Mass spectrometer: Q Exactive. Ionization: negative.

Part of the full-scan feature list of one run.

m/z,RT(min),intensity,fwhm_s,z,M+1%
103.004,9.71,3.7e5,46,-,-
505.145,9.71,3.6e5,9,-,-
311.063,9.71,3.5e5,9,-,-
193.036,9.71,3.1e5,15,-,-
98.967,9.71,2.1e5,67,-,-
95.014,9.71,2.0e5,10,-,-
130.015,9.71,2.0e5,21,-,-
322.079,9.71,1.8e5,3,-,-
365.054,9.71,1.8e5,4,-,-
362.027,9.71,1.8e5,3,-,-
283.265,9.71,1.5e5,13,-,-
272.089,9.71,1.2e5,16,-,-
438.071,9.71,1.0e5,9,-,-
344.049,9.71,8.2e4,16,1,19
717.194,9.74,4.7e5,12,-,-
219.176,9.74,3.2e5,40,-,-
122.986,9.74,2.8e5,19,-,-
360.027,9.74,1.7e5,28,-,-
211.002,9.74,1.5e5,7,-,-
320.063,9.74,1.4e5,10,-,-
315.082,9.74,1.1e5,7,-,-
556.108,9.74,1.0e5,19,-,-
338.074,9.74,9.1e4,4,-,-
359.095,9.74,9.0e4,10,1,11
489.143,9.74,8.8e4,9,-,-
533.116,9.74,8.4e4,12,-,-
366.069,9.74,8.3e4,4,-,-
361.059,9.74,6.4e4,4,-,-
506.149,9.76,4.7e4,10,1,19
323.063,9.76,4.8e5,34,-,-
318.053,9.76,4.7e5,17,-,-
78.959,9.76,4.1e5,16,-,-
165.020,9.76,3.4e5,430,-,-
337.042,9.76,2.1e5,31,-,-
240.052,9.76,1.7e5,6,-,-
372.039,9.76,1.6e5,19,-,-
265.057,9.76,1.6e5,25,-,-
147.027,9.76,1.1e5,6,-,-
317.016,9.76,8.3e4,6,-,-
345.065,9.76,6.5e4,4,-,-
405.050,9.76,6.4e4,4,-,-
449.075,9.76,6.2e4,23,-,-
405.068,9.76,6.1e4,4,-,-
688.216,9.78,5.1e4,10,1,31
168.028,9.79,3.6e5,9,-,-
349.043,9.79,3.3e5,28,-,-
74.025,9.79,2.8e5,34,-,-
278.999,9.79,2.3e5,27,-,-
242.080,9.79,2.1e5,11,-,-
225.065,9.79,1.1e5,4,-,-
100.041,9.79,1.0e5,78,-,-
340.061,9.79,1.0e5,10,-,-
278.003,9.79,9.1e4,4,-,-
280.036,9.79,9.0e4,7,-,-
227.202,9.79,8.8e4,7,-,-
277.145,9.79,8.4e4,7,-,-
233.156,9.79,8.3e4,4,-,-
254.007,9.79,6.6e4,4,-,-
312.066,9.79,6.5e4,4,-,-
533.139,9.79,5.9e4,13,-,-
421.098,9.79,5.4e4,7,-,-
88.004,9.81,4.2e5,55,-,-
121.030,9.81,3.8e5,94,-,-
175.003,9.81,3.4e5,7,-,-
113.036,9.81,1.7e5,82,-,-
218.036,9.81,1.7e5,9,-,-
265.021,9.81,1.5e5,6,-,-
142.051,9.81,1.5e5,30,-,-
228.065,9.81,9.2e4,7,-,-
112.041,9.81,8.8e4,6,-,-
345.029,9.81,7.9e4,6,-,-
454.103,9.81,7.9e4,7,-,-
230.987,9.81,7.0e4,4,-,-
324.067,9.81,6.7e4,19,1,13
289.038,9.81,6.2e4,4,-,-
292.068,9.81,6.1e4,4,-,-
291.037,9.81,5.0e4,4,-,-
152.012,9.83,2.2e5,15,-,-
334.127,9.83,8.6e4,6,-,-
330.117,9.83,7.4e4,12,-,-
620.174,9.83,7.0e4,4,-,-
353.037,9.83,7.0e4,4,-,-
239.141,9.83,6.5e4,4,-,-
363.057,9.83,5.8e4,17,-,-
293.052,9.83,5.8e4,13,-,-
433.080,9.83,5.7e4,4,-,-
366.870,9.83,5.7e4,4,-,-
662.105,9.83,4.7e4,4,-,-
371.055,9.83,4.6e4,4,-,-
317.033,9.83,4.5e4,7,-,-
319.080,9.83,4.5e4,3,-,-
156.031,9.86,1.3e5,10,-,-
93.035,9.86,1.2e5,16,-,-
123.902,9.86,1.1e5,36,-,-
205.000,9.86,9.3e4,16,-,-
249.026,9.86,6.1e4,4,-,-
405.049,9.86,5.6e4,4,-,-
481.084,9.86,4.8e4,4,-,-
284.268,9.86,4.1e4,4,-,-
276.073,9.86,4.0e4,10,-,-
157.124,9.88,2.1e5,485,-,-
330.046,9.88,1.5e5,14,-,-
138.020,9.88,1.4e5,76,-,-
261.062,9.88,1.1e5,18,-,-
293.176,9.88,1.0e5,24,-,-
229.036,9.88,9.8e4,9,-,-
372.056,9.88,9.2e4,4,-,-
95.962,9.88,8.9e4,6,-,-
115.040,9.88,8.4e4,58,-,-
104.036,9.88,8.2e4,7,-,-
225.065,9.88,7.9e4,4,-,-
491.129,9.88,7.8e4,10,-,-
425.087,9.88,6.8e4,21,-,-
226.049,9.88,6.8e4,4,-,-
256.237,9.88,6.7e4,51,-,-
131.046,9.88,6.2e4,7,-,-
566.116,9.88,5.8e4,48,-,-
429.049,9.88,5.6e4,4,-,-
384.865,9.88,4.9e4,3,-,-
239.060,9.88,4.8e4,4,-,-
476.083,9.88,4.3e4,15,-,-
440.072,9.88,4.1e4,4,-,-
88.041,9.91,2.4e5,16,-,-
300.050,9.91,2.1e5,14,-,-
96.009,9.91,1.6e5,46,-,-
157.051,9.91,1.3e5,13,-,-
343.092,9.91,5.4e4,10,-,-
140.036,9.91,5.4e4,9,-,-
262.077,9.91,4.6e4,16,-,-
315.097,9.91,4.1e4,4,-,-
448.082,9.91,3.9e4,4,-,-
273.026,9.91,3.9e4,4,-,-
254.250,9.91,3.9e4,7,-,-
378.058,9.93,9.1e4,27,-,-
361.023,9.93,5.3e5,28,-,-
435.079,9.93,3.5e5,17,-,-
171.103,9.93,9.3e4,16,-,-
230.987,9.93,7.9e4,7,-,-
397.070,9.93,7.7e4,28,-,-
344.980,9.93,4.9e4,7,-,-
318.084,9.93,3.8e4,16,-,-
235.047,9.93,3.7e4,4,-,-
302.053,9.95,1.4e5,18,-,-
348.075,9.95,1.3e5,12,-,-
571.055,9.95,4.0e4,13,-,-
78.959,9.96,2.3e5,6,-,-
717.194,9.96,1.1e5,6,-,-
206.031,9.96,9.1e4,10,-,-
200.025,9.96,8.5e4,12,-,-
112.041,9.96,7.9e4,10,-,-
157.087,9.96,7.6e4,15,-,-
154.012,9.96,7.2e4,6,-,-
363.983,9.96,6.7e4,6,-,-
308.063,9.96,6.5e4,9,-,-
122.025,9.96,6.3e4,46,-,-
330.980,9.96,5.7e4,4,-,-
129.092,9.96,5.7e4,13,-,-
453.089,9.96,4.7e4,7,-,-
379.069,9.96,4.4e4,4,-,-
345.045,9.96,4.2e4,19,-,-
444.974,9.96,4.2e4,18,-,-
309.047,9.96,3.8e4,7,-,-
276.073,9.96,3.8e4,4,-,-
336.059,9.96,3.7e4,6,-,-
550.118,9.98,3.5e5,22,1,19
461.075,9.98,3.1e5,16,1,22
197.007,9.98,2.2e5,24,-,-
189.004,9.98,1.4e5,21,-,-
118.999,9.98,1.2e5,24,-,-
165.060,9.98,1.1e5,18,-,-
367.063,9.98,9.2e4,6,-,-
380.065,9.98,9.0e4,11,-,-
370.061,9.98,7.7e4,34,-,-
167.036,9.98,7.2e4,7,-,-
126.020,9.98,6.7e4,10,-,-
279.061,9.98,5.0e4,7,-,-
478.090,9.98,4.5e4,7,-,-
341.110,9.98,3.9e4,4,-,-
294.983,9.98,3.8e4,4,-,-
364.053,9.98,3.7e4,4,-,-
530.105,10.00,7.9e4,11,1,10
116.983,10.01,3.3e5,38,-,-
98.025,10.01,2.8e5,73,-,-
364.070,10.01,1.4e5,9,-,-
706.141,10.01,8.5e4,7,-,-
505.065,10.01,5.5e4,4,-,-
292.068,10.01,4.7e4,4,-,-
274.057,10.01,4.3e4,12,-,-
354.074,10.01,4.2e4,4,-,-
244.986,10.01,4.0e4,15,-,-
362.054,10.01,3.8e4,4,-,-
402.050,10.01,3.8e4,34,-,-
369.022,10.03,9.8e4,12,-,-
436.083,10.03,5.3e4,16,-,-
112.988,10.03,5.3e5,22,-,-
382.081,10.03,1.6e5,16,1,22
112.999,10.03,1.1e5,21,-,-
527.107,10.03,9.7e4,9,-,-
460.079,10.03,9.3e4,12,-,-
115.077,10.03,9.2e4,70,-,-
343.021,10.03,8.5e4,7,-,-
156.031,10.03,8.4e4,6,-,-
477.070,10.03,8.0e4,17,1,32
374.087,10.03,8.0e4,30,-,-
152.036,10.03,7.7e4,30,-,-
135.045,10.03,7.5e4,42,-,-
385.016,10.03,6.9e4,10,-,-
185.083,10.03,6.6e4,19,-,-
284.268,10.03,5.9e4,4,-,-
394.977,10.03,5.5e4,4,-,-
572.102,10.03,4.9e4,9,-,-
381.084,10.03,4.4e4,10,-,-
250.146,10.03,4.3e4,4,-,-
448.104,10.03,4.1e4,7,-,-
100.986,10.06,9.7e4,66,-,-
495.081,10.06,9.5e4,17,-,-
191.090,10.06,8.5e4,10,-,-
130.088,10.06,8.1e4,25,-,-
188.982,10.06,7.7e4,16,-,-
82.030,10.06,5.5e4,13,-,-
287.041,10.06,5.4e4,6,-,-
248.984,10.06,4.8e4,4,-,-
288.976,10.06,4.5e4,4,-,-
90.972,10.06,4.3e4,7,-,-
363.075,10.06,4.1e4,7,-,-
389.035,10.08,1.8e5,18,-,-
174.013,10.08,1.4e5,24,-,-
259.023,10.08,7.7e4,10,-,-
234.026,10.08,5.8e4,9,-,-
454.572,10.11,7.0e4,11,-,-
346.057,10.11,6.9e4,18,-,-
123.057,10.11,6.2e4,6,-,-
87.045,10.11,5.8e4,45,-,-
388.071,10.11,5.0e4,21,-,-
504.000,10.11,4.6e4,9,-,-
166.055,10.13,2.1e5,84,-,-
249.062,10.13,1.1e5,17,-,-
134.047,10.13,9.1e4,31,-,-
158.083,10.13,7.5e4,19,-,-
213.002,10.13,6.9e4,12,-,-
207.052,10.13,5.9e4,9,-,-
141.020,10.13,5.3e4,10,-,-
125.025,10.13,5.2e4,18,-,-
245.063,10.13,4.5e4,4,-,-
160.026,10.13,4.4e4,10,-,-
101.061,10.13,4.0e4,16,-,-
83.025,10.13,3.9e4,15,-,-
424.065,10.13,3.9e4,13,-,-
362.072,10.13,3.8e4,16,-,-
447.992,10.15,6.5e4,15,-,-
218.031,10.16,5.0e5,43,-,-
396.068,10.16,2.6e5,22,-,-
267.073,10.16,1.5e5,15,-,-
568.131,10.16,1.4e5,34,1,15
327.034,10.16,1.1e5,22,-,-
175.009,10.16,9.1e4,7,-,-
114.056,10.16,8.2e4,57,-,-
146.982,10.16,5.8e4,16,-,-
208.986,10.16,5.5e4,10,-,-
188.021,10.16,5.3e4,6,-,-
159.030,10.16,4.1e4,7,-,-
388.034,10.16,3.9e4,9,-,-
127.999,10.18,2.6e5,53,-,-
376.058,10.18,1.7e5,21,-,-
624.040,10.18,7.9e4,9,-,-
248.078,10.18,6.4e4,12,-,-
125.036,10.18,6.0e4,18,-,-
453.016,10.18,5.8e4,19,-,-
300.037,10.18,5.3e4,17,-,-
159.067,10.18,4.9e4,9,-,-
280.984,10.18,4.7e4,4,-,-
523.076,10.18,4.6e4,16,-,-
532.095,10.18,4.0e4,13,-,-
640.036,10.18,4.0e4,9,-,-
588.097,10.18,3.8e4,10,-,-
116.072,10.18,3.8e4,7,-,-
385.038,10.20,3.8e4,30,-,-
409.009,10.21,1.3e5,24,1,21
407.045,10.21,1.2e5,13,-,-
323.030,10.21,9.7e4,7,-,-
129.024,10.21,7.5e4,10,-,-
389.022,10.21,6.2e4,12,-,-
100.988,10.21,5.1e4,25,-,-
965.181,10.21,4.9e4,6,-,-
466.003,10.21,4.7e4,9,-,-
319.032,10.21,4.6e4,16,-,-
301.019,10.21,4.5e4,21,-,-
383.066,10.21,3.8e4,6,-,-
387.068,10.23,3.3e5,38,-,-
367.029,10.23,5.9e4,56,-,-
209.020,10.23,8.2e4,13,-,-
394.033,10.23,6.5e4,15,-,-
395.055,10.23,5.1e4,15,-,-
127.040,10.23,5.0e4,6,-,-
304.068,10.23,5.0e4,42,-,-
172.959,10.23,4.7e4,18,-,-
94.030,10.23,4.2e4,6,-,-
448.006,10.23,3.9e4,10,-,-
295.068,10.23,3.8e4,12,-,-
365.055,10.26,3.4e5,11,-,-
395.029,10.26,2.2e5,19,-,-
191.011,10.26,1.8e5,19,-,-
381.049,10.26,1.5e5,24,1,17
364.058,10.26,1.1e5,9,-,-
208.047,10.26,1.0e5,7,-,-
379.034,10.26,9.4e4,20,-,-
129.014,10.26,7.5e4,10,-,-
129.039,10.26,6.8e4,31,-,-
128.981,10.26,6.4e4,16,-,-
299.039,10.26,5.6e4,21,-,-
180.990,10.26,5.4e4,15,-,-
336.047,10.26,5.3e4,34,-,-
291.054,10.26,4.9e4,10,-,-
254.249,10.26,4.3e4,6,-,-
613.144,10.27,2.1e5,12,-,-
275.041,10.27,8.9e4,21,-,-
193.024,10.28,3.9e5,48,-,-
211.035,10.28,2.2e5,25,-,-
331.049,10.28,2.1e5,13,1,16
175.036,10.28,2.0e5,6,-,-
334.047,10.28,2.0e5,4,-,-
358.048,10.28,1.6e5,3,-,-
95.980,10.28,1.6e5,53,-,-
129.031,10.28,1.5e5,79,-,-
147.024,10.28,1.3e5,7,-,-
628.061,10.28,1.3e5,14,1,24
84.009,10.28,1.2e5,53,-,-
111.020,10.28,1.2e5,59,-,-
191.092,10.28,1.1e5,13,-,-
205.000,10.28,9.4e4,27,-,-
175.000,10.28,8.2e4,9,-,-
101.036,10.28,7.4e4,21,-,-
104.036,10.28,7.3e4,18,-,-
144.031,10.28,7.0e4,30,-,-
493.065,10.28,6.7e4,6,-,-
144.067,10.28,5.9e4,24,-,-
205.160,10.28,5.5e4,16,-,-
321.028,10.28,5.1e4,4,-,-
313.045,10.28,5.1e4,12,-,-
187.026,10.28,4.9e4,7,-,-
322.079,10.28,4.8e4,4,-,-
208.951,10.28,4.5e4,16,-,-
383.063,10.28,4.5e4,6,-,-
147.020,10.28,3.8e4,7,-,-
335.044,10.30,4.4e5,24,-,-
346.047,10.30,6.9e4,9,-,-
366.058,10.30,6.1e4,9,-,-
96.978,10.30,1.6e5,66,-,-
190.951,10.30,1.1e5,24,-,-
146.984,10.30,9.7e4,15,-,-
258.039,10.30,8.6e4,6,-,-
128.981,10.30,6.9e4,18,-,-
377.035,10.30,5.2e4,4,-,-
614.148,10.30,5.2e4,15,-,-
216.020,10.30,5.1e4,6,-,-
436.055,10.30,3.7e4,13,-,-
425.004,10.33,1.7e5,16,-,-
147.025,10.33,1.5e5,10,-,-
804.095,10.33,1.3e5,13,-,-
820.090,10.33,1.0e5,13,-,-
461.026,10.33,9.1e4,4,-,-
102.028,10.33,8.9e4,41,-,-
397.044,10.33,8.7e4,14,-,-
509.109,10.33,6.4e4,10,-,-
601.037,10.33,5.9e4,6,-,-
502.981,10.33,5.8e4,16,1,36
584.126,10.33,5.6e4,22,-,-
90.028,10.33,5.4e4,12,-,-
489.037,10.33,4.9e4,12,-,-
505.032,10.33,4.8e4,10,-,-
345.024,10.33,4.5e4,7,-,-
288.976,10.33,4.4e4,16,-,-
103.040,10.33,4.1e4,6,-,-
321.065,10.33,3.7e4,9,-,-
390.037,10.35,5.2e5,24,-,-
443.015,10.35,1.8e5,16,1,20
520.992,10.35,6.5e4,14,-,-
130.999,10.35,2.0e5,45,-,-
343.030,10.35,1.5e5,27,-,-
377.018,10.35,1.3e5,21,1,23
217.016,10.35,1.3e5,27,-,-
147.077,10.35,9.4e4,13,-,-
203.032,10.35,7.4e4,9,-,-
406.045,10.35,6.5e4,27,-,-
112.041,10.35,6.0e4,10,-,-
367.072,10.35,5.3e4,48,-,-
242.177,10.35,4.4e4,4,-,-
376.022,10.35,4.0e4,15,-,-
541.086,10.35,3.7e4,16,-,-
367.237,10.35,3.7e4,21,-,-
501.122,10.37,5.5e4,9,-,-
341.074,10.38,3.8e5,32,-,-
471.027,10.38,1.2e5,24,-,-
294.994,10.38,9.7e4,32,-,-
361.040,10.38,9.6e4,24,-,-
213.002,10.38,6.7e4,15,-,-
171.067,10.38,6.6e4,44,-,-
483.111,10.38,5.9e4,13,-,-
343.018,10.38,5.8e4,13,-,-
637.052,10.38,4.6e4,15,-,-
